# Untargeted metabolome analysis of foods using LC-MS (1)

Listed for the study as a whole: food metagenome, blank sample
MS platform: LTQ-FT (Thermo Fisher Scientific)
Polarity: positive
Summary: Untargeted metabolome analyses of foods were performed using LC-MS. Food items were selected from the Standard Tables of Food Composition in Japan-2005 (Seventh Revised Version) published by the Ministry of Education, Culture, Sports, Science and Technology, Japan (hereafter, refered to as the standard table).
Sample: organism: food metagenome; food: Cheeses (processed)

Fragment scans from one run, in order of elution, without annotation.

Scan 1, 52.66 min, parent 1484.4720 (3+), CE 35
mz:1994.6842 ab:22
mz:1991.7867 ab:32
mz:1988.4900 ab:16
mz:1958.4232 ab:23
mz:1955.5042 ab:12
mz:1950.3326 ab:100
mz:1467.7886 ab:8
mz:1466.7047 ab:15
mz:1449.7322 ab:13
mz:1032.7097 ab:17

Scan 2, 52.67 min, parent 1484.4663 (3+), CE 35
mz:1998.6171 ab:46
mz:1996.8947 ab:11
mz:1994.9012 ab:12
mz:1993.2958 ab:15
mz:1991.9147 ab:25
mz:1980.1335 ab:6
mz:1975.8461 ab:9
mz:1946.7444 ab:10
mz:1928.8339 ab:100
mz:1887.7445 ab:19

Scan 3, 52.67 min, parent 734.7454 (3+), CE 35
mz:1146.6421 ab:21
mz:1145.6379 ab:62
mz:1057.5902 ab:27
mz:1027.2297 ab:40
mz:908.5325 ab:30
mz:864.4888 ab:18
mz:809.5894 ab:12
mz:685.1557 ab:100
mz:583.3583 ab:16
mz:573.3332 ab:55

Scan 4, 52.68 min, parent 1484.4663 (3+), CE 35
mz:1998.3363 ab:20
mz:1995.5048 ab:100
mz:1989.1620 ab:86
mz:1988.3705 ab:51
mz:1982.7332 ab:14
mz:1943.0701 ab:18
mz:1940.7341 ab:16
mz:1449.9031 ab:13
mz:1440.7059 ab:15
mz:1032.5867 ab:32

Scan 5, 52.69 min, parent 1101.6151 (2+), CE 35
mz:1994.0280 ab:6
mz:1992.0126 ab:100
mz:1989.1327 ab:29
mz:1979.6775 ab:7
mz:1949.9080 ab:6
mz:1927.2606 ab:6
mz:1918.3405 ab:19
mz:1904.3365 ab:14
mz:1146.7113 ab:6
mz:1058.7213 ab:7

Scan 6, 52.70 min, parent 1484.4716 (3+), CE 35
mz:1999.2296 ab:100
mz:1998.4368 ab:54
mz:1984.8586 ab:73
mz:1976.8910 ab:33
mz:1969.4996 ab:33
mz:1960.9183 ab:91
mz:1958.9568 ab:36
mz:1937.4103 ab:46
mz:1466.7965 ab:55
mz:1032.7350 ab:64

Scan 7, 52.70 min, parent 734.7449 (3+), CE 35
mz:1984.2015 ab:20
mz:1968.9216 ab:17
mz:1146.7155 ab:19
mz:1145.6633 ab:69
mz:1057.6196 ab:37
mz:1027.2422 ab:47
mz:908.5840 ab:35
mz:864.5688 ab:16
mz:685.1033 ab:100
mz:573.4951 ab:61

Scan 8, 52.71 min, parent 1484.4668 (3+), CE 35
mz:1994.7611 ab:100
mz:1988.6573 ab:22
mz:1982.0090 ab:86
mz:1974.9891 ab:21
mz:1970.4661 ab:93
mz:1962.4305 ab:65
mz:1941.2675 ab:68
mz:1938.1801 ab:78
mz:1935.4313 ab:26
mz:1832.1576 ab:88

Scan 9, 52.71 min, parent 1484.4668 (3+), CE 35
mz:1984.4518 ab:14
mz:1977.9183 ab:12
mz:1975.3943 ab:13
mz:1970.2496 ab:13
mz:1964.3573 ab:11
mz:1922.6957 ab:8
mz:1900.9288 ab:100
mz:1876.6477 ab:49
mz:1466.7690 ab:12
mz:1032.5968 ab:15

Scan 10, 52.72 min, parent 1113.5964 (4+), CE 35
mz:1999.6262 ab:52
mz:1995.3922 ab:75
mz:1967.1135 ab:100
mz:1961.6086 ab:12
mz:1950.0754 ab:10
mz:1946.5222 ab:32
mz:1182.9194 ab:10
mz:1076.9656 ab:52
mz:1058.5989 ab:12
mz:1057.6365 ab:11

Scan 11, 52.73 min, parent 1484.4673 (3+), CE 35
mz:1992.2698 ab:39
mz:1988.6139 ab:36
mz:1980.2629 ab:100
mz:1957.3961 ab:39
mz:1956.4133 ab:51
mz:1954.3376 ab:12
mz:1945.6560 ab:21
mz:1939.9119 ab:23
mz:1916.4607 ab:14
mz:1789.5667 ab:13

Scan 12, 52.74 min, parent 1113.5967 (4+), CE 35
mz:1996.3268 ab:40
mz:1994.5927 ab:33
mz:1973.7098 ab:29
mz:1969.4719 ab:45
mz:1959.7184 ab:39
mz:1948.0031 ab:77
mz:1918.6261 ab:48
mz:1890.0275 ab:41
mz:1881.8577 ab:100
mz:1077.3730 ab:85

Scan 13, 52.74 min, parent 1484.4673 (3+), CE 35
mz:1998.8293 ab:100
mz:1997.8473 ab:12
mz:1989.4456 ab:9
mz:1988.2133 ab:29
mz:1955.4711 ab:14
mz:1946.0909 ab:21
mz:1898.1476 ab:18
mz:1892.9476 ab:28
mz:1467.7058 ab:9
mz:1032.5535 ab:9

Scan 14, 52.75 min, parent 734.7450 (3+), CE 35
mz:1990.3401 ab:65
mz:1915.6556 ab:17
mz:1146.7069 ab:26
mz:1145.6785 ab:46
mz:1057.5623 ab:24
mz:1027.4343 ab:55
mz:908.5639 ab:22
mz:864.6412 ab:15
mz:685.2667 ab:100
mz:573.5740 ab:50

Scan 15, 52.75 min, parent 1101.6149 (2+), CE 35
mz:1994.8043 ab:20
mz:1988.4250 ab:5
mz:1979.0061 ab:5
mz:1971.0394 ab:100
mz:1941.9807 ab:5
mz:1915.5911 ab:4
mz:1914.3826 ab:6
mz:1907.0510 ab:11
mz:1900.8124 ab:9
mz:1865.8766 ab:6

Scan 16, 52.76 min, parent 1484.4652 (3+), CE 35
mz:1998.2933 ab:35
mz:1980.0553 ab:43
mz:1979.1168 ab:52
mz:1975.6210 ab:38
mz:1973.9237 ab:25
mz:1960.6700 ab:66
mz:1954.8542 ab:22
mz:1946.9296 ab:69
mz:1899.8578 ab:100
mz:1894.9384 ab:77

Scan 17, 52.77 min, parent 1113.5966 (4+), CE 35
mz:1994.7452 ab:30
mz:1988.6842 ab:55
mz:1975.7228 ab:79
mz:1972.1769 ab:44
mz:1965.5663 ab:52
mz:1940.8484 ab:100
mz:1924.2748 ab:46
mz:1915.1422 ab:29
mz:1881.6658 ab:34
mz:1077.1368 ab:96

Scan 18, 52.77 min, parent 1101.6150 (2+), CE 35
mz:1990.2771 ab:34
mz:1980.4641 ab:30
mz:1977.4213 ab:83
mz:1974.1852 ab:100
mz:1966.7151 ab:20
mz:1957.2531 ab:27
mz:1955.5682 ab:22
mz:1946.5286 ab:19
mz:1928.1932 ab:66
mz:1869.7675 ab:60

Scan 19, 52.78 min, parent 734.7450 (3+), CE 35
mz:1985.8141 ab:20
mz:1976.7717 ab:19
mz:1146.6958 ab:33
mz:1145.6934 ab:41
mz:1057.6445 ab:17
mz:1027.3730 ab:53
mz:908.4604 ab:20
mz:864.7390 ab:18
mz:685.3110 ab:100
mz:573.6016 ab:51

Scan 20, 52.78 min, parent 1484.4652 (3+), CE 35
mz:1999.4929 ab:86
mz:1992.9552 ab:56
mz:1983.2909 ab:16
mz:1972.9730 ab:20
mz:1950.5231 ab:100
mz:1924.2933 ab:15
mz:1860.1522 ab:17
mz:1468.8673 ab:22
mz:1467.8339 ab:22
mz:1033.8104 ab:24

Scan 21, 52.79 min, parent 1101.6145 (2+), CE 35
mz:1997.1395 ab:79
mz:1983.4955 ab:69
mz:1982.1163 ab:48
mz:1977.0428 ab:48
mz:1929.3744 ab:98
mz:1908.8553 ab:25
mz:1870.0385 ab:57
mz:1806.8478 ab:67
mz:1145.6921 ab:71
mz:1057.5142 ab:100

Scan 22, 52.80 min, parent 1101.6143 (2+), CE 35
mz:1989.2415 ab:25
mz:1947.3870 ab:36
mz:1876.7594 ab:27
mz:1147.7423 ab:42
mz:1146.7368 ab:88
mz:1145.6685 ab:49
mz:1128.7769 ab:23
mz:1059.5867 ab:41
mz:1058.6144 ab:100
mz:1057.6882 ab:68

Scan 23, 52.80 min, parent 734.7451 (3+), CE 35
mz:1989.4747 ab:84
mz:1944.4343 ab:26
mz:1146.6708 ab:35
mz:1145.6643 ab:48
mz:1058.5884 ab:16
mz:1027.5737 ab:59
mz:908.5690 ab:28
mz:864.8329 ab:17
mz:685.3557 ab:100
mz:573.6333 ab:63

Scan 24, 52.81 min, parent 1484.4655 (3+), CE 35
mz:1997.1945 ab:52
mz:1992.9933 ab:40
mz:1990.6178 ab:99
mz:1981.9519 ab:100
mz:1968.7714 ab:51
mz:1962.5573 ab:60
mz:1955.5662 ab:55
mz:1949.7008 ab:68
mz:1941.7151 ab:83
mz:1930.9358 ab:35

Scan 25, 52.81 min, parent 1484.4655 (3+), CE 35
mz:1995.3386 ab:100
mz:1986.3636 ab:21
mz:1981.9144 ab:18
mz:1978.5955 ab:19
mz:1972.1624 ab:15
mz:1949.8684 ab:46
mz:1918.7405 ab:14
mz:1468.8514 ab:14
mz:1467.7861 ab:16
mz:1033.6921 ab:19

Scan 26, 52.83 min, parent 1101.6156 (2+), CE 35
mz:1981.5647 ab:47
mz:1980.3138 ab:28
mz:1977.9315 ab:30
mz:1973.4740 ab:27
mz:1956.5730 ab:100
mz:1934.6166 ab:47
mz:1912.3082 ab:49
mz:1892.7938 ab:23
mz:1883.6268 ab:32
mz:1145.7347 ab:18

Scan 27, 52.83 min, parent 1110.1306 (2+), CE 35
mz:1995.2902 ab:12
mz:1994.2396 ab:19
mz:1988.5031 ab:100
mz:1980.3551 ab:33
mz:1962.6705 ab:10
mz:1960.2567 ab:15
mz:1952.4628 ab:11
mz:1930.4089 ab:20
mz:945.6412 ab:8
mz:944.4849 ab:10

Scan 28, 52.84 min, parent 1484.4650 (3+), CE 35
mz:1991.5724 ab:85
mz:1981.2921 ab:100
mz:1948.6698 ab:23
mz:1946.2626 ab:30
mz:1906.3728 ab:25
mz:1900.9105 ab:21
mz:1877.3866 ab:21
mz:1468.8632 ab:41
mz:1467.8291 ab:36
mz:1033.7095 ab:40

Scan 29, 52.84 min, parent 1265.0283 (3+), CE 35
mz:1993.1672 ab:8
mz:1990.4376 ab:45
mz:1981.3214 ab:8
mz:1967.3871 ab:13
mz:1961.7872 ab:33
mz:1942.5121 ab:100
mz:1931.6412 ab:53
mz:1898.5118 ab:40
mz:1887.1956 ab:24
mz:1847.5665 ab:27

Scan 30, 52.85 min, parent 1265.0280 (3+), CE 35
mz:1995.2478 ab:42
mz:1991.0607 ab:100
mz:1985.5885 ab:70
mz:1983.5890 ab:35
mz:1972.8727 ab:20
mz:1955.4305 ab:50
mz:1935.6888 ab:29
mz:1915.1324 ab:21
mz:1900.0355 ab:28
mz:1886.4070 ab:28

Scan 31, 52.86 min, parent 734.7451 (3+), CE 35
mz:1970.6305 ab:18
mz:1919.6443 ab:100
mz:1146.7915 ab:19
mz:1145.6260 ab:62
mz:1057.5938 ab:34
mz:1046.5415 ab:18
mz:1027.2637 ab:41
mz:908.4019 ab:29
mz:685.1476 ab:71
mz:573.3323 ab:62

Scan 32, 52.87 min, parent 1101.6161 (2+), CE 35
mz:1996.7487 ab:77
mz:1988.6835 ab:42
mz:1984.6892 ab:100
mz:1974.2610 ab:44
mz:1964.4630 ab:44
mz:1959.6720 ab:74
mz:1956.1044 ab:20
mz:1944.3717 ab:20
mz:1920.6959 ab:46
mz:1881.6819 ab:30

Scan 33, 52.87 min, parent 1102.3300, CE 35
mz:1084.8831 ab:11
mz:1084.0050 ab:8
mz:1080.6575 ab:6
mz:1058.5270 ab:35
mz:1057.5994 ab:100
mz:1046.7554 ab:21
mz:1027.0281 ab:16
mz:908.7391 ab:7
mz:865.0820 ab:8
mz:646.7032 ab:8

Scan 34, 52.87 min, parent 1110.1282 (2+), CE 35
mz:1995.4752 ab:18
mz:1994.7509 ab:19
mz:1992.9633 ab:100
mz:1977.4557 ab:73
mz:1976.2313 ab:29
mz:1971.7765 ab:9
mz:1969.0411 ab:14
mz:1965.0985 ab:30
mz:1959.0262 ab:71
mz:1950.5481 ab:34

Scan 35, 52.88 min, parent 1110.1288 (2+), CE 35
mz:1989.3177 ab:24
mz:1978.8121 ab:52
mz:1928.9371 ab:19
mz:1893.7902 ab:19
mz:944.4928 ab:100
mz:941.5076 ab:15
mz:926.4653 ab:17
mz:916.5129 ab:15
mz:794.5881 ab:24
mz:641.4044 ab:15

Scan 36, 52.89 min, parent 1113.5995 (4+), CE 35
mz:1994.8170 ab:42
mz:1986.7653 ab:37
mz:1985.3246 ab:11
mz:1978.6798 ab:100
mz:1962.0719 ab:49
mz:1952.7509 ab:19
mz:940.5964 ab:28
mz:939.5861 ab:75
mz:938.8368 ab:18
mz:810.4792 ab:10

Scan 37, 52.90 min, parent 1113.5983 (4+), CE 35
mz:1982.3268 ab:41
mz:1979.8590 ab:45
mz:1979.1832 ab:51
mz:1953.8694 ab:25
mz:1891.0677 ab:40
mz:1752.0813 ab:15
mz:1057.4194 ab:17
mz:940.6494 ab:50
mz:939.6309 ab:100
mz:938.7325 ab:16

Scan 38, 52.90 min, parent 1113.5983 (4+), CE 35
mz:1995.4249 ab:23
mz:1984.3756 ab:58
mz:1957.1857 ab:48
mz:1951.2872 ab:21
mz:1935.9789 ab:29
mz:1080.6987 ab:27
mz:1079.6012 ab:33
mz:1056.8406 ab:29
mz:939.6182 ab:100
mz:938.5532 ab:36

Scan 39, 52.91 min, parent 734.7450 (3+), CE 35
mz:1985.4963 ab:38
mz:1968.3287 ab:60
mz:1947.2083 ab:100
mz:1945.9125 ab:87
mz:1915.7631 ab:32
mz:1902.9490 ab:32
mz:1851.7645 ab:32
mz:1145.6560 ab:53
mz:685.1349 ab:83
mz:573.5029 ab:36

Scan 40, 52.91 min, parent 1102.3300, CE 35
mz:1058.6725 ab:16
mz:1057.5647 ab:100
mz:1047.7130 ab:3
mz:1046.6270 ab:13
mz:1029.3248 ab:3
mz:1028.5170 ab:3
mz:1027.3867 ab:6
mz:977.3328 ab:8
mz:751.2418 ab:4
mz:716.3721 ab:4

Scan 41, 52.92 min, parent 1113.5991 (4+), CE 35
mz:1999.3655 ab:48
mz:1994.2914 ab:32
mz:1979.5559 ab:28
mz:1891.0167 ab:20
mz:1080.6160 ab:16
mz:1057.4033 ab:21
mz:1039.4213 ab:17
mz:940.7222 ab:16
mz:939.6161 ab:100
mz:938.7565 ab:13

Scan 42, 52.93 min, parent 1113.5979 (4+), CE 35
mz:1999.3370 ab:25
mz:1992.0978 ab:30
mz:1985.3337 ab:23
mz:1968.5281 ab:24
mz:1966.3904 ab:100
mz:1962.6321 ab:17
mz:1881.7699 ab:18
mz:1834.3409 ab:23
mz:940.6821 ab:30
mz:939.6915 ab:64

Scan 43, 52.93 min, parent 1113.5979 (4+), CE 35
mz:1984.3173 ab:78
mz:1980.2643 ab:17
mz:1978.9349 ab:22
mz:1960.5863 ab:23
mz:1952.8605 ab:13
mz:1948.8250 ab:15
mz:1739.2205 ab:13
mz:1038.9069 ab:12
mz:939.6323 ab:100
mz:938.8467 ab:22

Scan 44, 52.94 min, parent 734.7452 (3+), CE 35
mz:1981.5753 ab:55
mz:1969.8201 ab:46
mz:1964.5520 ab:23
mz:1145.6638 ab:75
mz:1057.6714 ab:31
mz:1027.1501 ab:49
mz:908.5723 ab:34
mz:684.9809 ab:100
mz:573.3048 ab:55
mz:523.8544 ab:17

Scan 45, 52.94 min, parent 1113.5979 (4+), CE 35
mz:1995.4386 ab:100
mz:1989.8505 ab:30
mz:1986.8264 ab:12
mz:1984.8422 ab:20
mz:1977.5819 ab:25
mz:1975.0756 ab:28
mz:1954.7175 ab:17
mz:1897.4813 ab:31
mz:940.6932 ab:26
mz:939.5864 ab:50

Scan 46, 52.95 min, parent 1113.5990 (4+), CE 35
mz:1997.5187 ab:43
mz:1962.6145 ab:45
mz:1936.7472 ab:12
mz:1927.2262 ab:41
mz:1925.0621 ab:10
mz:1885.4417 ab:17
mz:1859.5079 ab:12
mz:940.7212 ab:23
mz:939.6353 ab:100
mz:938.8461 ab:28

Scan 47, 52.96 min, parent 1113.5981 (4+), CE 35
mz:1997.1218 ab:38
mz:1996.1451 ab:23
mz:1992.4752 ab:53
mz:1985.7540 ab:22
mz:1935.7122 ab:57
mz:1925.1853 ab:68
mz:1920.9607 ab:28
mz:1872.9279 ab:31
mz:940.6807 ab:45
mz:939.6729 ab:100

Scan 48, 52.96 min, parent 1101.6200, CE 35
mz:1084.7690 ab:28
mz:1083.6245 ab:100
mz:1057.6558 ab:28
mz:988.9351 ab:32
mz:943.3966 ab:23
mz:902.9293 ab:14
mz:706.9093 ab:16
mz:569.5100 ab:20
mz:537.3986 ab:15
mz:339.9450 ab:19

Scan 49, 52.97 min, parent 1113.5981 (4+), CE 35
mz:1989.5870 ab:8
mz:1984.7424 ab:100
mz:1981.3757 ab:17
mz:1972.7626 ab:25
mz:1960.7415 ab:11
mz:1942.6742 ab:3
mz:1924.1576 ab:6
mz:940.6715 ab:20
mz:939.5909 ab:6
mz:938.6207 ab:3

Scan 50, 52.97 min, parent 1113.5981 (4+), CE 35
mz:1999.1096 ab:37
mz:1987.2068 ab:12
mz:1984.4567 ab:16
mz:1953.6086 ab:12
mz:1939.9498 ab:16
mz:1843.2800 ab:19
mz:939.6492 ab:100
mz:938.5049 ab:21
mz:921.5989 ab:13
mz:810.5510 ab:12

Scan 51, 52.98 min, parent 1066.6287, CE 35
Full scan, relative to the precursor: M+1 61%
mz:1048.6111 ab:24
mz:862.6672 ab:18
mz:856.5038 ab:15
mz:844.4941 ab:13
mz:775.5590 ab:40
mz:743.4445 ab:100
mz:662.5425 ab:12
mz:647.3930 ab:19
mz:534.4138 ab:21
mz:452.3950 ab:16

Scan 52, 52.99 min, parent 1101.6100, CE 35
mz:1082.6473 ab:34
mz:1057.6757 ab:79
mz:1047.7098 ab:100
mz:1022.1781 ab:70
mz:1018.0798 ab:40
mz:1001.6453 ab:60
mz:856.5881 ab:42
mz:664.6027 ab:52
mz:560.3556 ab:41
mz:489.2800 ab:40

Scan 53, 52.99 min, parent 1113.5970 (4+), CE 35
mz:1992.4667 ab:20
mz:1991.3517 ab:16
mz:1981.6085 ab:60
mz:1979.8113 ab:20
mz:1972.0436 ab:100
mz:1921.5270 ab:17
mz:1884.3212 ab:61
mz:940.6134 ab:77
mz:939.6265 ab:74
mz:938.5433 ab:19

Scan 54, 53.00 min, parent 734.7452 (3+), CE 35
mz:1993.1643 ab:59
mz:1990.1898 ab:100
mz:1988.8080 ab:6
mz:1982.3953 ab:7
mz:1981.3420 ab:7
mz:1969.3876 ab:4
mz:1962.1547 ab:4
mz:1936.3390 ab:4
mz:1927.4630 ab:3
mz:649.9596 ab:4

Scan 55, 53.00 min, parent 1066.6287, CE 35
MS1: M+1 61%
mz:1049.6523 ab:26
mz:1048.6058 ab:28
mz:862.5427 ab:21
mz:856.5339 ab:18
mz:776.5737 ab:22
mz:775.5207 ab:49
mz:744.4640 ab:47
mz:743.4430 ab:100
mz:647.4791 ab:26
mz:534.3570 ab:21

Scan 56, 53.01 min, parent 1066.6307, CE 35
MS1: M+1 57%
mz:1048.5878 ab:31
mz:862.5516 ab:21
mz:856.4469 ab:16
mz:844.4827 ab:16
mz:775.5731 ab:51
mz:743.4164 ab:100
mz:662.3997 ab:14
mz:647.5252 ab:26
mz:534.4257 ab:23
mz:452.3578 ab:16

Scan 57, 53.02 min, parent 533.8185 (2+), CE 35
mz:862.4724 ab:40
mz:775.5120 ab:100
mz:743.5267 ab:56
mz:647.4794 ab:29
mz:524.9243 ab:75
mz:516.3499 ab:14
mz:515.3762 ab:23
mz:506.4851 ab:18
mz:324.1830 ab:23
mz:292.1617 ab:47

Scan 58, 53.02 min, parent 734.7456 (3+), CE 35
mz:1987.6477 ab:17
mz:1985.1439 ab:10
mz:1978.8182 ab:12
mz:1975.3544 ab:8
mz:1973.4071 ab:9
mz:1953.8248 ab:15
mz:1950.5919 ab:100
mz:1877.6921 ab:8
mz:1869.2955 ab:16
mz:649.9581 ab:19

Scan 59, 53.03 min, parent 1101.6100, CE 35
mz:1065.4086 ab:23
mz:1057.7489 ab:100
mz:1021.9368 ab:52
mz:1001.6603 ab:44
mz:998.1885 ab:23
mz:943.6781 ab:22
mz:865.5562 ab:16
mz:857.3119 ab:25
mz:856.3790 ab:28
mz:489.5326 ab:36

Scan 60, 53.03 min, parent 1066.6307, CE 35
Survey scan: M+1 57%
mz:1049.5861 ab:23
mz:1048.5835 ab:24
mz:862.5498 ab:19
mz:776.5671 ab:20
mz:775.5128 ab:43
mz:744.4430 ab:40
mz:743.4079 ab:100
mz:647.4447 ab:28
mz:534.3740 ab:16
mz:452.2910 ab:14

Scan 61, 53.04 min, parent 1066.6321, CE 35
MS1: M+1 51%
mz:1049.6394 ab:11
mz:1048.6011 ab:26
mz:862.4290 ab:24
mz:856.5750 ab:15
mz:775.6190 ab:49
mz:743.4629 ab:100
mz:662.3400 ab:14
mz:647.5074 ab:27
mz:534.4069 ab:18
mz:452.2641 ab:17

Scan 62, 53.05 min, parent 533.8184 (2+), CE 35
mz:862.4921 ab:37
mz:775.5444 ab:100
mz:743.5331 ab:43
mz:647.4261 ab:25
mz:524.8942 ab:69
mz:515.3462 ab:29
mz:506.4411 ab:16
mz:420.2261 ab:17
mz:324.1528 ab:20
mz:292.1688 ab:35

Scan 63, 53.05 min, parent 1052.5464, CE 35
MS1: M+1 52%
mz:1034.5337 ab:3
mz:887.5737 ab:37
mz:882.4832 ab:100
mz:806.3132 ab:3
mz:788.4094 ab:3
mz:740.3751 ab:21
mz:735.4980 ab:12
mz:717.4280 ab:7
mz:638.3375 ab:18
mz:570.3113 ab:7

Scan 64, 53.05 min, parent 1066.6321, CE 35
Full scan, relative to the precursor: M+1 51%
mz:1049.6295 ab:17
mz:1048.6270 ab:20
mz:862.5490 ab:21
mz:776.5693 ab:21
mz:775.5106 ab:43
mz:744.4713 ab:39
mz:743.4392 ab:100
mz:647.4558 ab:27
mz:534.3298 ab:18
mz:452.2394 ab:15

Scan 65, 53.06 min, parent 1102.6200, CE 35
mz:1084.5790 ab:57
mz:1058.6718 ab:85
mz:1057.6228 ab:100
mz:1047.9454 ab:11
mz:1047.0811 ab:30
mz:1019.0416 ab:15
mz:981.5156 ab:12
mz:902.4821 ab:11
mz:607.4131 ab:21
mz:594.0256 ab:11

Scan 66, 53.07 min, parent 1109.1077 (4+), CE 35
mz:1999.8704 ab:77
mz:1993.3358 ab:87
mz:1982.9264 ab:21
mz:1970.7504 ab:22
mz:1957.2821 ab:40
mz:1956.4073 ab:37
mz:1942.8000 ab:100
mz:1930.6327 ab:17
mz:1923.1422 ab:25
mz:944.6263 ab:14

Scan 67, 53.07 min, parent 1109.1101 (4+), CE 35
mz:1995.2670 ab:99
mz:1991.1151 ab:100
mz:1989.8000 ab:67
mz:1980.2365 ab:28
mz:1961.5544 ab:55
mz:1956.8409 ab:25
mz:1951.2899 ab:21
mz:1942.2609 ab:20
mz:1907.4078 ab:60
mz:1887.7527 ab:73

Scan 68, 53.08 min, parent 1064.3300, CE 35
mz:1046.3423 ab:40
mz:1019.7708 ab:61
mz:940.4712 ab:100
mz:891.0536 ab:93
mz:861.7073 ab:44
mz:751.6669 ab:32
mz:706.5210 ab:55
mz:519.4498 ab:90
mz:471.3822 ab:62
mz:308.9648 ab:36

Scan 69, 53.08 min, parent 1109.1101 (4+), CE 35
mz:1998.1428 ab:26
mz:1986.4535 ab:36
mz:1974.9259 ab:18
mz:1959.4083 ab:50
mz:1958.5764 ab:100
mz:1945.6600 ab:32
mz:1918.1073 ab:23
mz:1886.6825 ab:24
mz:1860.2780 ab:17
mz:944.5294 ab:21

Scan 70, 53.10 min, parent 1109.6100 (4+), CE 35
mz:1998.3378 ab:19
mz:1996.2683 ab:32
mz:1995.6282 ab:31
mz:1983.3319 ab:32
mz:1981.0721 ab:18
mz:1978.9559 ab:100
mz:1958.5729 ab:15
mz:1944.1115 ab:49
mz:1914.5399 ab:17
mz:1853.6106 ab:14

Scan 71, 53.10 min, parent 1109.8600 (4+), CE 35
mz:1999.5297 ab:43
mz:1990.6417 ab:60
mz:1989.4030 ab:65
mz:1982.2117 ab:18
mz:1972.0110 ab:33
mz:1968.4540 ab:16
mz:1926.3395 ab:11
mz:1908.4928 ab:10
mz:1882.2870 ab:100
mz:1813.6713 ab:18

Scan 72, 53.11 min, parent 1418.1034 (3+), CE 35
mz:1998.7463 ab:32
mz:1990.2605 ab:95
mz:1980.3922 ab:84
mz:1976.9325 ab:40
mz:1960.6038 ab:54
mz:1950.7118 ab:39
mz:1948.7533 ab:48
mz:1915.8059 ab:100
mz:1913.0057 ab:70
mz:1865.5258 ab:48

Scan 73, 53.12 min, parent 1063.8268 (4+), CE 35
mz:1991.7795 ab:44
mz:1989.7582 ab:19
mz:1984.9041 ab:18
mz:1971.6935 ab:22
mz:1967.5038 ab:60
mz:1958.3705 ab:100
mz:1943.0319 ab:19
mz:1931.6200 ab:31
mz:1904.4822 ab:82
mz:1860.3206 ab:17

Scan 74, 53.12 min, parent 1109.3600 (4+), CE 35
mz:1994.7670 ab:25
mz:1993.7458 ab:55
mz:1992.4384 ab:100
mz:1991.7571 ab:32
mz:1971.2039 ab:41
mz:1964.8455 ab:18
mz:1956.6876 ab:17
mz:1950.2267 ab:20
mz:1929.2533 ab:25
mz:1861.9939 ab:11

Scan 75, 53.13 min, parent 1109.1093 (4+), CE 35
mz:1995.7399 ab:69
mz:1965.9524 ab:64
mz:1957.9498 ab:42
mz:1951.2570 ab:100
mz:1873.3954 ab:20
mz:1076.0450 ab:14
mz:944.5045 ab:91
mz:845.4856 ab:18
mz:794.5368 ab:15
mz:629.3435 ab:12

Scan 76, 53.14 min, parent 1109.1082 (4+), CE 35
mz:1997.2037 ab:24
mz:1988.7350 ab:48
mz:1986.1736 ab:100
mz:1981.4266 ab:54
mz:1960.2670 ab:76
mz:1948.4753 ab:25
mz:1935.5706 ab:20
mz:1929.6389 ab:35
mz:1917.6620 ab:54
mz:944.4889 ab:21

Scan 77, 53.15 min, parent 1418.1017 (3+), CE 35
mz:1994.3621 ab:7
mz:1991.3885 ab:100
mz:1988.8180 ab:86
mz:1987.4615 ab:7
mz:1978.7379 ab:7
mz:1977.5092 ab:36
mz:1974.8397 ab:19
mz:1971.0040 ab:9
mz:1964.5002 ab:14
mz:1867.4913 ab:15

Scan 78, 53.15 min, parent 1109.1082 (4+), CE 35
mz:1998.7997 ab:25
mz:1993.9396 ab:15
mz:1978.7545 ab:34
mz:1957.6434 ab:93
mz:1949.1975 ab:100
mz:1936.3969 ab:44
mz:1930.4904 ab:19
mz:1908.9537 ab:13
mz:944.6635 ab:42
mz:794.3392 ab:14

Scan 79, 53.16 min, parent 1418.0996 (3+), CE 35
mz:1996.5951 ab:26
mz:1980.4445 ab:14
mz:1978.6438 ab:15
mz:1973.3372 ab:100
mz:1969.7953 ab:27
mz:1967.4436 ab:69
mz:1911.8510 ab:19
mz:1887.8756 ab:9
mz:1886.4958 ab:15
mz:1818.4192 ab:14

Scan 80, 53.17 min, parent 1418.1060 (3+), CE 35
mz:1997.3129 ab:10
mz:1988.3435 ab:100
mz:1983.2821 ab:66
mz:1974.1798 ab:28
mz:1965.3616 ab:20
mz:1961.3341 ab:14
mz:1937.8461 ab:11
mz:1912.9027 ab:8
mz:1890.6141 ab:8
mz:1877.9163 ab:11

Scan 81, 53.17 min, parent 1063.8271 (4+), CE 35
mz:1998.3582 ab:24
mz:1994.8153 ab:34
mz:1972.4885 ab:40
mz:1953.1163 ab:13
mz:1951.4596 ab:35
mz:1947.9926 ab:25
mz:1930.5140 ab:23
mz:1923.0253 ab:100
mz:1904.7443 ab:9
mz:1899.8817 ab:42

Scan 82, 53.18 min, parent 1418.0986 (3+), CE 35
mz:1993.2086 ab:28
mz:1963.3806 ab:11
mz:1961.0764 ab:17
mz:1957.9264 ab:23
mz:1956.2454 ab:35
mz:1953.0863 ab:33
mz:1924.4086 ab:100
mz:1908.4211 ab:18
mz:1893.8466 ab:25
mz:1872.8883 ab:56

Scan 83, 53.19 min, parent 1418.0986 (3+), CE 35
mz:1990.5387 ab:19
mz:1975.2161 ab:22
mz:1966.6136 ab:57
mz:1963.4788 ab:37
mz:1912.1989 ab:21
mz:1910.0178 ab:43
mz:1902.0823 ab:80
mz:1893.0997 ab:24
mz:1872.5194 ab:100
mz:1839.5157 ab:29

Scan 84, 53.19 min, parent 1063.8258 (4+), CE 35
mz:1999.5668 ab:63
mz:1993.8236 ab:40
mz:1992.0227 ab:40
mz:1990.7249 ab:30
mz:1989.7107 ab:28
mz:1979.1544 ab:100
mz:1947.4690 ab:68
mz:1935.7644 ab:40
mz:1916.2618 ab:91
mz:1905.4955 ab:38

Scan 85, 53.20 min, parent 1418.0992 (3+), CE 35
mz:1991.5277 ab:65
mz:1977.1340 ab:63
mz:1974.1179 ab:99
mz:1970.1893 ab:91
mz:1962.1443 ab:100
mz:1960.6161 ab:78
mz:1925.6989 ab:75
mz:1906.6029 ab:59
mz:1897.4493 ab:58
mz:1879.5081 ab:100

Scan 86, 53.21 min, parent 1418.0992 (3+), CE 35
mz:1998.1785 ab:28
mz:1996.8683 ab:34
mz:1976.2532 ab:23
mz:1975.3832 ab:17
mz:1973.8215 ab:100
mz:1970.7863 ab:15
mz:1955.8855 ab:40
mz:1941.0377 ab:19
mz:1937.0157 ab:20
mz:1907.6542 ab:23

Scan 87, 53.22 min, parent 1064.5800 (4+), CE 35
mz:1999.7140 ab:36
mz:1998.0691 ab:89
mz:1992.3661 ab:74
mz:1988.9308 ab:32
mz:1983.2356 ab:81
mz:1962.5836 ab:38
mz:1954.3912 ab:100
mz:1927.8480 ab:20
mz:1883.8536 ab:27
mz:1845.0964 ab:22

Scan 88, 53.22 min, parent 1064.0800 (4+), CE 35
mz:1998.7189 ab:23
mz:1995.1066 ab:19
mz:1992.6383 ab:9
mz:1976.6145 ab:100
mz:1960.8143 ab:16
mz:1929.4031 ab:9
mz:1921.5662 ab:14
mz:1897.4836 ab:30
mz:1885.0110 ab:44
mz:1880.7064 ab:17

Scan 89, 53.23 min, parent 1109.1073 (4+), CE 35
mz:1999.8713 ab:49
mz:1998.5673 ab:66
mz:1995.5188 ab:51
mz:1988.9011 ab:14
mz:1985.6178 ab:100
mz:1984.9891 ab:13
mz:1976.6010 ab:12
mz:1964.8168 ab:19
mz:1943.4701 ab:45
mz:1859.1835 ab:15

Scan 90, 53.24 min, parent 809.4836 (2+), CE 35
mz:1184.4463 ab:26
mz:908.9089 ab:24
mz:792.4588 ab:54
mz:781.6687 ab:23
mz:774.4171 ab:17
mz:679.3864 ab:28
mz:651.3940 ab:18
mz:583.4893 ab:100
mz:543.0402 ab:27
mz:473.4931 ab:18

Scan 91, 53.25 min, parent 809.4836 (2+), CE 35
mz:1146.5798 ab:5
mz:1145.6248 ab:100
mz:1127.8987 ab:5
mz:1046.6071 ab:8
mz:743.9243 ab:7
mz:572.3863 ab:6
mz:474.2621 ab:2
mz:473.3202 ab:51

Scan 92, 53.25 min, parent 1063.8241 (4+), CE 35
mz:1998.8582 ab:60
mz:1993.6407 ab:100
mz:1991.5409 ab:43
mz:1972.4095 ab:16
mz:1965.5929 ab:36
mz:1960.2721 ab:86
mz:1946.6791 ab:14
mz:1938.7020 ab:33
mz:1931.6954 ab:17
mz:1042.0486 ab:23

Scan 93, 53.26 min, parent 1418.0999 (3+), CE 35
mz:1998.8976 ab:97
mz:1988.1681 ab:35
mz:1982.9636 ab:92
mz:1979.6244 ab:39
mz:1961.8500 ab:34
mz:1952.3234 ab:45
mz:1949.3407 ab:19
mz:1943.5398 ab:19
mz:1925.7927 ab:100
mz:1872.5081 ab:32

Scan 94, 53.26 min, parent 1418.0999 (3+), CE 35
mz:1995.2369 ab:67
mz:1983.5568 ab:13
mz:1973.2468 ab:36
mz:1971.5660 ab:26
mz:1968.7751 ab:13
mz:1958.3240 ab:100
mz:1905.7766 ab:57
mz:1895.8651 ab:25
mz:1894.3562 ab:90
mz:1861.5543 ab:18

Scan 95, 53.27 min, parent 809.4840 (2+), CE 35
mz:1303.9508 ab:6
mz:1145.6448 ab:100
mz:1127.6451 ab:8
mz:1046.4819 ab:11
mz:980.6819 ab:5
mz:743.9919 ab:6
mz:726.7651 ab:7
mz:572.3592 ab:5
mz:512.3139 ab:5
mz:473.3018 ab:49

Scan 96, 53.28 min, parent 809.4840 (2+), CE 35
mz:1146.6880 ab:3
mz:1145.6501 ab:100
mz:1127.7781 ab:4
mz:1046.5864 ab:13
mz:947.7093 ab:2
mz:743.9113 ab:8
mz:572.4083 ab:9
mz:473.4057 ab:51

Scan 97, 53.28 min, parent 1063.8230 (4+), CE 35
mz:1996.5706 ab:100
mz:1993.5251 ab:15
mz:1983.9279 ab:4
mz:1981.4202 ab:19
mz:1959.9559 ab:6
mz:1957.4730 ab:6
mz:1955.1207 ab:5
mz:1946.5471 ab:4
mz:1939.6311 ab:7
mz:1932.1755 ab:12

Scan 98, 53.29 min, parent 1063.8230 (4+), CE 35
mz:1994.6940 ab:87
mz:1980.1373 ab:13
mz:1979.5045 ab:33
mz:1967.3895 ab:68
mz:1930.3702 ab:19
mz:1928.9667 ab:100
mz:1921.5341 ab:14
mz:1893.4398 ab:8
mz:1876.4352 ab:10
mz:1828.4021 ab:15

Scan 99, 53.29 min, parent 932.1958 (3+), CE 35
mz:1999.4352 ab:32
mz:1989.9119 ab:34
mz:1964.8512 ab:77
mz:1960.4452 ab:100
mz:1944.5334 ab:34
mz:1931.3798 ab:27
mz:1282.9019 ab:92
mz:1177.9165 ab:61
mz:1027.0875 ab:61
mz:893.2343 ab:99

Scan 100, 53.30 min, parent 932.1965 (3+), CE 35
mz:1959.6676 ab:23
mz:1938.3337 ab:16
mz:1334.6067 ab:17
mz:1282.7755 ab:56
mz:1177.7085 ab:58
mz:1151.8781 ab:16
mz:1027.1519 ab:39
mz:893.2297 ab:100
mz:850.9489 ab:20
mz:822.3641 ab:20

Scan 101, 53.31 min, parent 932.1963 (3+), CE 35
mz:1966.9015 ab:23
mz:1282.9526 ab:69
mz:1177.9102 ab:66
mz:1027.3252 ab:42
mz:898.7241 ab:17
mz:893.3050 ab:100
mz:855.5742 ab:17
mz:851.0427 ab:20
mz:822.3954 ab:19
mz:742.4534 ab:14

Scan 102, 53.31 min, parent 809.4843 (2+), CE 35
mz:882.7441 ab:35
mz:792.0384 ab:57
mz:773.6176 ab:29
mz:763.7802 ab:49
mz:679.0590 ab:29
mz:661.0162 ab:32
mz:583.4140 ab:100
mz:565.6224 ab:29
mz:427.4346 ab:35
mz:313.1649 ab:35

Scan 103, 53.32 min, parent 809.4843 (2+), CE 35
mz:1146.6783 ab:8
mz:1145.6705 ab:100
mz:1127.6809 ab:6
mz:1047.9116 ab:2
mz:1046.7122 ab:11
mz:867.9052 ab:3
mz:743.9998 ab:5
mz:572.3873 ab:8
mz:473.3350 ab:49

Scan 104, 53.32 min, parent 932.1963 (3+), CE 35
mz:1992.3158 ab:59
mz:1987.8783 ab:51
mz:1987.2750 ab:42
mz:1982.7697 ab:50
mz:1960.7574 ab:31
mz:1940.0457 ab:100
mz:1935.3083 ab:56
mz:1930.2958 ab:69
mz:1921.7433 ab:33
mz:1872.5841 ab:58

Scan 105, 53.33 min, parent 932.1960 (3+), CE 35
mz:1977.4290 ab:24
mz:1282.7375 ab:58
mz:1177.7772 ab:60
mz:1151.8220 ab:18
mz:1027.0979 ab:47
mz:893.2126 ab:100
mz:855.4476 ab:21
mz:850.8801 ab:21
mz:822.4219 ab:33
mz:742.5055 ab:19

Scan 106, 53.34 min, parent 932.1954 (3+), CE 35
mz:1981.7494 ab:15
mz:1282.9926 ab:90
mz:1177.8359 ab:63
mz:1151.8280 ab:14
mz:1094.7312 ab:13
mz:1027.2954 ab:45
mz:898.6623 ab:15
mz:893.2827 ab:100
mz:855.5289 ab:17
mz:822.5555 ab:24

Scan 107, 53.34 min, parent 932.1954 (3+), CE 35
mz:1993.7972 ab:32
mz:1991.9583 ab:31
mz:1980.6019 ab:100
mz:1969.1576 ab:46
mz:1963.6710 ab:85
mz:1958.8259 ab:56
mz:1950.8253 ab:33
mz:1939.2733 ab:51
mz:1931.1301 ab:31
mz:1907.9984 ab:32

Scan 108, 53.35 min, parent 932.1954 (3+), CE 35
mz:1283.3871 ab:45
mz:1282.6705 ab:30
mz:1178.2458 ab:45
mz:1177.6340 ab:23
mz:1151.7854 ab:13
mz:1027.3704 ab:45
mz:893.4160 ab:100
mz:855.6777 ab:16
mz:851.2267 ab:15
mz:822.5722 ab:25

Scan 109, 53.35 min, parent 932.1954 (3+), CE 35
mz:1929.3010 ab:17
mz:1283.8192 ab:58
mz:1283.1776 ab:25
mz:1178.6423 ab:36
mz:1178.0123 ab:18
mz:1028.1982 ab:21
mz:1027.5657 ab:32
mz:893.7466 ab:100
mz:856.0997 ab:23
mz:822.7814 ab:18

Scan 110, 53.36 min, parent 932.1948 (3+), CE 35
mz:1975.2086 ab:19
mz:1282.9724 ab:67
mz:1177.8408 ab:57
mz:1151.8162 ab:17
mz:1027.2472 ab:43
mz:893.3351 ab:100
mz:855.6656 ab:15
mz:851.0868 ab:15
mz:822.6022 ab:23
mz:742.4410 ab:14

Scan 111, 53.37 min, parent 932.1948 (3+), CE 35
mz:1996.5204 ab:17
mz:1988.3676 ab:29
mz:1986.1218 ab:8
mz:1980.4615 ab:11
mz:1978.4348 ab:15
mz:1963.3488 ab:100
mz:1950.7306 ab:75
mz:1878.0023 ab:10
mz:1834.0265 ab:11
mz:1753.4055 ab:10

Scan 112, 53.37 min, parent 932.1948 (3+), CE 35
mz:1983.5232 ab:16
mz:1283.0142 ab:70
mz:1178.1821 ab:41
mz:1177.5641 ab:21
mz:1151.7683 ab:17
mz:1027.2760 ab:38
mz:893.3669 ab:100
mz:855.6625 ab:17
mz:851.0758 ab:18
mz:822.3843 ab:17

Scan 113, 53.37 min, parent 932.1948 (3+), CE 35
mz:1947.9957 ab:17
mz:1947.0406 ab:19
mz:1283.8433 ab:57
mz:1283.1888 ab:19
mz:1178.7717 ab:47
mz:1178.1714 ab:25
mz:1028.1028 ab:26
mz:1027.3929 ab:26
mz:893.8215 ab:100
mz:855.9819 ab:15

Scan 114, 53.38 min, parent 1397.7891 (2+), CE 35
mz:1928.0992 ab:35
mz:1881.0818 ab:42
mz:1717.9999 ab:29
mz:1643.8380 ab:42
mz:1589.9661 ab:38
mz:1460.9409 ab:100
mz:1339.3384 ab:69
mz:1334.5667 ab:73
mz:1282.8132 ab:60
mz:1151.7198 ab:62

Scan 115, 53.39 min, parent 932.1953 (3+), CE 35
mz:1997.8771 ab:30
mz:1995.5920 ab:18
mz:1282.9926 ab:67
mz:1178.2634 ab:45
mz:1177.6519 ab:24
mz:1027.3530 ab:43
mz:893.3920 ab:100
mz:855.6627 ab:19
mz:850.9120 ab:16
mz:822.6167 ab:25

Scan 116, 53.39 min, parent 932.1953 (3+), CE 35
mz:1938.5344 ab:28
mz:1934.9938 ab:15
mz:1283.5303 ab:88
mz:1178.4031 ab:65
mz:1028.1997 ab:19
mz:1027.4893 ab:31
mz:893.6992 ab:100
mz:856.0029 ab:17
mz:851.4810 ab:16
mz:823.1603 ab:18

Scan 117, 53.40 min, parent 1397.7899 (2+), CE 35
mz:1954.0331 ab:31
mz:1881.0525 ab:47
mz:1643.7805 ab:50
mz:1589.9742 ab:38
mz:1460.9441 ab:100
mz:1339.2600 ab:66
mz:1334.6716 ab:57
mz:1282.6987 ab:49
mz:1264.7736 ab:34
mz:1151.7262 ab:60

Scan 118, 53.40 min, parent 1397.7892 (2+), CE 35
mz:1990.0154 ab:55
mz:1973.3900 ab:71
mz:1881.0944 ab:41
mz:1643.6981 ab:47
mz:1461.9805 ab:58
mz:1460.9415 ab:100
mz:1339.6021 ab:90
mz:1334.5979 ab:82
mz:1283.0371 ab:78
mz:1151.7502 ab:71
